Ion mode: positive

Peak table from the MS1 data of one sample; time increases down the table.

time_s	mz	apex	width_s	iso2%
910	763.439	1.1e2	3	-
910	814.492	1.0e2	14	-
910	854.545	9.7e1	5	-
910	686.285	8.1e1	5	-
910	853.588	8.0e1	8	-
910	614.446	6.9e1	4	-
910	758.573	4.9e1	6	-
911	838.559	1.2e2	7	-
911	705.415	9.6e1	4	-
911	658.294	9.2e1	5	-
911	138.979	7.9e1	27	-
911	649.415	6.9e1	5	-
911	723.391	6.9e1	5	-
911	647.393	6.5e1	7	-
911	835.446	6.1e1	4	-
911	432.217	5.4e1	6	-
911	980.563	5.0e1	4	-
911	632.406	4.5e1	3	-
911	634.425	4.3e1	5	-
911	100.011	7.6e1	46	-
911	243.883	6.0e1	6	-
911	674.284	5.4e1	7	-
911	903.458	5.1e1	5	-
912	990.529	1.4e2	6	-
912	703.284	9.9e1	8	-
912	675.297	8.7e1	5	-
912	572.470	7.9e1	12	-
912	901.449	6.5e1	5	-
912	545.381	5.6e1	8	-
912	504.737	5.3e1	11	-
912	982.572	4.7e1	4	-
912	942.538	4.4e1	6	-
912	884.513	1.5e2	6	-
912	947.490	7.7e1	4	-
912	899.471	7.1e1	5	-
912	948.505	5.5e1	6	-
912	681.405	5.2e1	5	-
912	705.276	5.1e1	3	-
912	117.961	5.0e1	15	-
912	996.618	3.8e1	6	-
913	703.469	1.4e2	8	-
913	691.288	1.2e2	7	-
913	629.465	8.5e1	8	-
913	115.965	1.1e2	41	-
913	691.433	7.9e1	7	-
913	704.454	5.9e1	6	-
913	693.295	4.5e1	7	-
914	753.469	1.3e2	8	-
914	867.412	9.7e1	3	-
914	719.293	6.2e1	4	-
914	602.430	5.8e1	6	-
914	533.369	5.0e1	12	-
914	884.495	1.5e2	6	-
914	772.491	9.3e1	4	-
914	733.363	8.3e1	4	-
914	951.556	7.2e1	11	-
914	884.984	5.4e1	6	-
914	702.287	5.4e1	5	-
914	497.311	5.3e1	6	-
914	410.694	5.1e1	6	-
914	612.461	5.0e1	3	-
915	718.403	1.2e2	6	-
915	727.458	1.1e2	5	-
915	765.445	1.0e2	8	-
915	469.275	9.6e1	3	-
915	672.416	8.8e1	8	-
915	672.291	8.6e1	3	-
915	740.496	7.7e1	6	-
915	349.130	5.2e1	7	-
915	648.408	4.9e1	6	-
915	885.430	1.6e2	3	-
915	642.276	1.5e2	7	-
915	820.462	1.5e2	10	-
915	767.487	1.5e2	7	-
915	789.933	1.3e2	6	-
915	531.370	1.2e2	9	-
915	726.455	1.1e2	6	-
915	848.530	1.0e2	3	-
915	691.277	8.7e1	6	-
915	541.385	8.1e1	9	-
915	856.423	7.3e1	7	-
915	710.458	6.3e1	6	-
915	888.398	5.8e1	5	-
915	633.416	5.8e1	6	-
915	758.587	5.2e1	5	-
915	907.468	5.1e1	5	-
915	111.519	4.5e1	20	-
915	825.379	4.1e1	7	-
915	1015.595	4.1e1	4	-
916	637.275	1.6e2	9	-
916	751.379	1.6e2	7	-
916	276.266	1.5e2	9	-
916	626.268	1.5e2	5	-
916	789.941	1.4e2	6	-
916	627.281	1.3e2	9	-
916	823.537	1.1e2	5	-
916	675.276	9.9e1	6	-
916	410.198	9.6e1	8	-
916	700.429	8.6e1	2	-
916	947.491	6.3e1	4	-
916	418.203	4.6e1	4	-
916	690.281	4.2e1	6	-
916	724.421	1.6e2	5	-
916	659.274	1.5e2	6	-
916	609.269	1.4e2	8	-
916	475.304	1.2e2	8	-
916	658.270	1.2e2	7	-
916	823.526	1.1e2	6	-
916	867.402	1.1e2	5	87
916	766.470	1.0e2	9	-
916	640.270	9.0e1	10	-
916	335.257	8.7e1	26	-
916	665.396	7.6e1	8	-
916	543.365	7.4e1	11	-
916	349.232	7.1e1	6	-
916	1214.535	5.6e1	5	-
916	595.707	5.3e1	5	-
916	337.274	3.9e1	17	-
917	764.452	1.5e2	7	-
917	711.356	1.5e2	8	-
917	699.410	1.2e2	12	-
917	887.401	1.1e2	7	-
917	842.525	8.9e1	4	-
917	556.374	8.2e1	12	-
917	517.367	7.7e1	5	-
917	1213.542	7.5e1	7	-
917	756.552	7.3e1	15	-
917	706.398	6.9e1	6	-
917	628.274	6.6e1	5	-
917	674.270	5.2e1	7	-
917	542.388	4.9e1	6	-
917	1579.967	4.4e1	5	-
917	731.398	1.4e2	3	-
917	695.358	1.1e2	7	-
917	769.408	1.0e2	4	-
917	879.558	9.7e1	5	-
917	700.424	9.4e1	6	-
917	690.415	9.3e1	10	-
917	864.547	7.2e1	7	-
917	184.987	5.3e1	11	-
917	859.509	5.1e1	5	-
917	858.526	5.0e1	8	-
917	144.983	4.5e1	11	-
917	277.274	4.4e1	7	-
917	867.562	4.0e1	5	-
918	595.487	1.4e2	4	-
918	607.266	1.1e2	7	-
918	714.483	6.1e1	7	-
918	745.323	5.7e1	4	-
918	774.389	5.2e1	4	-
918	595.472	1.4e2	21	-
918	809.432	1.1e2	5	-
918	769.394	1.0e2	7	-
918	710.449	6.6e1	3	-
918	262.253	6.0e1	6	-
918	739.452	5.0e1	5	-
918	615.262	4.6e1	5	-
919	718.414	1.1e2	10	-
919	719.407	1.0e2	4	-
919	608.272	7.1e1	4	-
919	643.274	1.5e2	6	-
919	590.485	1.1e2	15	-
919	719.420	1.1e2	10	-
919	610.275	7.7e1	6	-
919	701.432	6.4e1	6	-
920	611.286	1.1e2	7	-
920	847.484	7.3e1	6	-
920	727.473	1.5e2	6	-
920	781.520	1.5e2	9	-
920	1021.550	1.1e2	8	-
920	675.289	9.5e1	3	-
920	520.254	5.0e1	5	-
921	643.283	1.3e2	5	-
921	772.473	6.7e1	3	-
921	557.385	6.3e1	8	-
921	565.416	4.7e1	9	-
921	795.513	1.2e2	9	-
921	895.431	7.0e1	5	-
921	767.413	6.0e1	5	-
921	679.365	5.6e1	3	-
921	748.458	4.6e1	3	-
922	877.560	1.3e2	6	-
922	705.416	1.2e2	8	-
922	788.492	1.1e2	6	-
922	728.475	9.0e1	8	-
922	880.572	8.4e1	9	-
922	845.477	8.2e1	7	-
922	900.427	7.5e1	6	-
922	806.962	6.9e1	5	-
922	867.530	6.7e1	6	-
922	660.308	6.3e1	4	-
922	557.375	6.2e1	5	-
922	401.198	5.6e1	6	-
922	888.438	5.6e1	5	-
922	701.439	5.5e1	3	-
922	499.342	4.2e1	3	-
922	425.208	1.6e2	7	-
922	795.503	1.6e2	7	-
922	381.260	1.6e2	7	-
922	381.155	1.3e2	7	-
922	836.544	1.3e2	8	-
922	901.417	1.3e2	5	-
922	842.437	1.2e2	6	-
922	587.400	1.0e2	6	-
922	547.364	1.0e2	5	-
922	470.278	8.2e1	5	-
922	862.505	7.8e1	4	-
922	572.466	7.7e1	4	-
922	751.415	7.0e1	4	-
922	758.565	5.7e1	8	-
922	815.914	4.8e1	5	-
923	822.962	8.7e1	6	-
923	717.423	8.3e1	3	-
923	712.444	7.8e1	7	-
923	878.552	7.8e1	11	-
923	872.559	7.3e1	4	-
923	692.422	6.5e1	4	-
923	177.053	5.3e1	31	-
923	633.429	5.0e1	7	-
923	507.329	4.6e1	5	-
923	426.705	3.9e1	5	-
923	814.522	1.4e2	4	-
923	704.419	1.4e2	8	-
923	850.548	6.9e1	8	-
923	539.374	4.4e1	7	-
924	759.412	1.5e2	5	-
924	843.456	1.1e2	9	-
924	747.473	8.1e1	6	-
924	732.448	6.5e1	8	-
924	629.453	5.7e1	4	-
924	617.427	5.0e1	7	-
924	812.935	4.6e1	3	-
924	140.987	3.9e1	3	-
924	382.263	3.9e1	6	-
924	772.489	7.7e1	4	-
924	262.249	5.3e1	7	-
924	588.401	5.3e1	6	-
924	619.363	5.2e1	8	-
924	995.359	4.0e1	4	-
925	625.445	1.5e2	9	-
925	697.379	8.5e1	20	-
925	742.494	4.9e1	5	-
925	144.982	4.8e1	16	-
925	818.071	4.7e1	3	-
925	851.434	4.6e1	4	-
925	706.408	4.2e1	4	-
925	681.389	4.0e1	4	-
925	475.303	9.0e1	8	-
925	846.473	6.9e1	7	-
925	643.454	5.3e1	7	-
925	545.396	4.4e1	4	-
926	715.479	4.7e1	7	-
926	716.488	4.5e1	4	-
926	645.408	3.9e1	6	-
926	529.382	3.8e1	3	-
926	699.415	7.4e1	7	-
927	843.467	1.2e2	6	-
927	741.477	7.7e1	5	-
927	272.274	7.6e1	6	-
927	543.401	7.5e1	7	-
927	724.482	7.2e1	4	-
927	655.277	7.2e1	7	-
927	729.450	7.1e1	7	-
927	663.385	6.8e1	3	-
927	686.427	4.6e1	4	-
927	628.454	3.9e1	6	-
927	791.429	1.4e2	4	-
927	711.361	1.2e2	7	-
927	862.533	8.1e1	7	-
927	710.374	4.9e1	3	-
927	619.350	4.5e1	5	-
927	117.960	4.2e1	16	-
928	792.510	1.4e2	4	-
928	677.354	1.2e2	4	-
928	753.446	1.0e2	6	-
928	672.416	8.7e1	5	-
928	409.199	4.4e1	4	-
928	102.077	4.0e1	4	-
928	675.436	3.8e1	6	-
929	717.393	1.6e2	6	-
929	751.398	1.0e2	7	-
929	763.459	8.9e1	8	-
929	417.330	3.9e1	3	-
929	701.422	5.4e1	9	-
930	623.286	9.3e1	14	-
930	759.424	7.3e1	4	-
930	515.343	5.9e1	4	-
930	737.458	5.3e1	3	-
930	103.957	4.4e1	72	-
930	981.628	4.4e1	6	-
930	679.357	4.3e1	6	-
930	804.512	1.1e2	9	-
930	729.444	9.3e1	5	-
930	798.518	9.2e1	6	-
930	741.448	7.8e1	6	-
930	740.506	7.8e1	6	-
930	844.490	4.8e1	4	-
931	707.447	1.3e2	20	-
931	747.452	1.1e2	14	-
931	775.509	1.0e2	10	-
931	742.492	7.8e1	5	-
931	712.441	7.7e1	10	-
931	637.272	7.3e1	5	-
931	736.482	6.4e1	19	-
931	545.405	5.3e1	8	-
931	735.399	4.6e1	9	-
931	714.468	8.6e1	22	-
932	685.277	1.3e2	8	-
932	724.470	7.4e1	9	-
932	489.342	4.9e1	4	-
932	728.464	4.8e1	3	-
932	596.468	4.6e1	5	-
932	857.438	4.5e1	5	-
932	765.463	1.2e2	19	-
932	752.486	9.4e1	14	-
932	696.426	5.4e1	4	-
932	681.401	4.9e1	4	-
932	689.425	4.2e1	5	-
933	747.462	1.2e2	15	-
933	672.423	8.8e1	15	-
933	667.406	6.9e1	7	-
933	708.450	5.8e1	18	-
933	505.379	4.7e1	7	-
933	790.484	1.6e2	5	-
933	616.405	1.2e2	8	-
933	587.450	7.7e1	6	-
933	316.199	7.2e1	6	-
933	1001.548	4.6e1	11	-
933	184.985	4.4e1	18	-
933	658.410	4.3e1	11	-
933	964.610	4.2e1	5	-
934	649.409	1.3e2	7	-
934	632.407	1.0e2	6	-
934	722.473	8.7e1	7	-
934	655.271	7.5e1	19	-
934	821.500	6.6e1	5	-
934	182.962	5.3e1	10	-
934	951.573	5.2e1	5	-
934	343.221	5.1e1	2	-
934	333.199	4.4e1	5	-
934	221.150	4.2e1	7	-
934	967.558	4.2e1	7	-
934	689.415	3.9e1	6	-
934	653.261	1.5e2	8	-
934	435.285	1.4e2	7	-
934	665.401	9.9e1	11	-
934	781.479	9.9e1	8	-
934	335.258	7.9e1	13	-
934	766.473	7.3e1	13	-
934	709.377	7.3e1	11	-
934	821.515	7.2e1	6	-
934	767.465	6.3e1	4	-
934	981.611	5.4e1	6	-
934	404.222	4.5e1	8	-
934	415.244	4.3e1	5	-
934	531.393	4.2e1	6	-
934	647.394	4.1e1	7	-
935	838.563	1.2e2	6	-
935	631.422	1.1e2	5	-
935	451.283	1.1e2	7	27
935	632.417	9.3e1	5	-
935	797.554	8.6e1	5	-
935	663.381	8.5e1	12	-
935	467.276	6.2e1	8	-
935	792.498	5.7e1	6	-
935	732.446	5.2e1	5	-
935	648.398	5.2e1	5	-
935	951.558	5.0e1	7	-
935	282.276	4.9e1	13	-
935	315.188	4.8e1	8	-
935	695.407	4.7e1	5	-
935	591.490	4.3e1	4	-
935	605.463	4.2e1	3	-
935	886.513	3.9e1	4	-
935	650.415	8.4e1	6	-
935	674.435	7.2e1	14	-
935	607.289	6.7e1	13	-
935	836.555	6.6e1	3	-
935	343.225	6.0e1	4	-
935	315.193	5.3e1	5	-
935	704.426	5.3e1	11	-
935	452.282	4.6e1	4	-
935	436.286	4.3e1	6	-
935	318.211	4.1e1	8	-
936	818.500	1.3e2	6	-
936	843.471	1.0e2	3	-
936	847.499	8.5e1	5	-
936	584.436	7.4e1	10	-
936	381.238	6.7e1	8	-
936	753.468	5.5e1	3	-
936	659.393	5.0e1	8	-
936	497.294	4.0e1	9	-
936	852.549	3.9e1	8	-
936	883.457	3.9e1	3	-
936	661.398	3.9e1	7	-
936	749.420	1.1e2	7	-
936	765.451	1.0e2	5	-
936	787.491	9.4e1	10	-
936	761.465	8.6e1	4	-
936	697.394	6.6e1	4	-
